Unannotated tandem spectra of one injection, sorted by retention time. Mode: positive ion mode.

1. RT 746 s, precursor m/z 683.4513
# Mass,RA
95.0832,70
107.0864,57
122.0916,54
226.9516,95
232.9889,66
239.1333,57
247.1966,63
257.1009,77
295.8980,61
304.9747,58
321.1923,72
325.0860,69
343.2234,61
381.1437,57
383.1429,58
399.0184,54
402.2202,63
419.1663,54
430.9099,100
495.2724,55
496.2674,57
526.3398,61
538.8428,68
564.3693,72
597.0072,62
613.3337,95
614.3358,78
615.5891,61
617.5331,93
645.4026,61
657.5908,55
662.4109,70
670.4492,62
675.2696,57
681.3687,58
681.4113,78

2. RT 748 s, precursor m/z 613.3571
# Mass,RA
134.9999,54
183.0690,63
226.9473,96
232.0272,58
270.9763,83
283.2567,70
335.9601,51
338.9755,46
341.1623,55
344.2230,64
394.9826,50
406.9464,80
422.8813,59
442.2881,50
472.8895,57
479.0969,50
481.2507,89
520.9899,50
526.9150,49
551.2914,59
554.9038,47
565.6129,36
568.9396,71
602.5327,47
607.3284,47
610.2266,66
610.3578,41
610.4077,46
610.5738,50
611.3777,93
611.4935,100
611.6342,45

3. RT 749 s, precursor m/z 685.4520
# Mass,RA
120.9887,4
135.1179,3
153.0942,5
158.9693,4
185.0991,4
200.9573,4
209.0387,4
224.8374,4
226.9589,6
237.2173,3
239.0992,4
247.2186,4
265.9700,4
271.1658,4
290.1016,4
362.9163,4
435.1745,4
437.1732,4
465.8549,3
543.1791,3
544.4876,4
547.4723,6
549.4865,8
562.9570,3
578.7534,4
593.6092,4
613.3549,6
614.3211,3
616.4929,4
617.5029,6
643.3774,4
664.4579,6
680.2786,5
682.4230,6
683.4320,100
683.5595,4

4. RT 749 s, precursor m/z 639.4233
# Mass,RA
135.0045,45
158.9642,37
199.1057,47
244.1592,50
257.1041,43
275.1150,35
283.2590,36
298.9692,50
310.9873,35
317.1508,38
339.9727,50
341.3200,40
353.1545,35
368.9489,43
436.9402,41
453.2260,35
492.3350,42
502.9249,40
517.4177,35
536.2734,36
556.3626,35
566.9057,43
567.3227,34
569.3138,100
570.3122,36
571.3080,38
581.2642,48
607.5640,40
616.0286,34
636.4191,34
636.5222,36
636.5638,40
637.2954,35
637.3779,53
637.4251,38
637.5394,65

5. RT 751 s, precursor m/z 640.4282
# Mass,RA
106.9464,45
158.9642,41
176.9376,43
189.0887,41
206.1405,49
219.1752,41
225.1657,47
234.9733,42
265.9619,98
283.2635,52
284.2853,47
303.1463,62
311.2926,39
362.9352,47
364.9279,43
392.8424,40
430.9512,51
437.1939,42
437.2522,47
444.8822,57
457.2334,44
498.9037,47
502.8133,45
507.3160,40
508.8723,46
517.8431,46
535.3845,48
569.3086,100
570.3140,45
575.3646,46
582.3439,40
591.2894,42
592.2864,53
593.1680,46
596.2248,43
638.3880,55

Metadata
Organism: Pseudomonas
MS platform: maXis
Preparation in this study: Bacterial cultures extracted with ethyl acetate or methanol; LC-MS on a maXis qTOF.
Extract: ethyl acetate
Dataset: Pseudomonas Isolates HumanLung CF
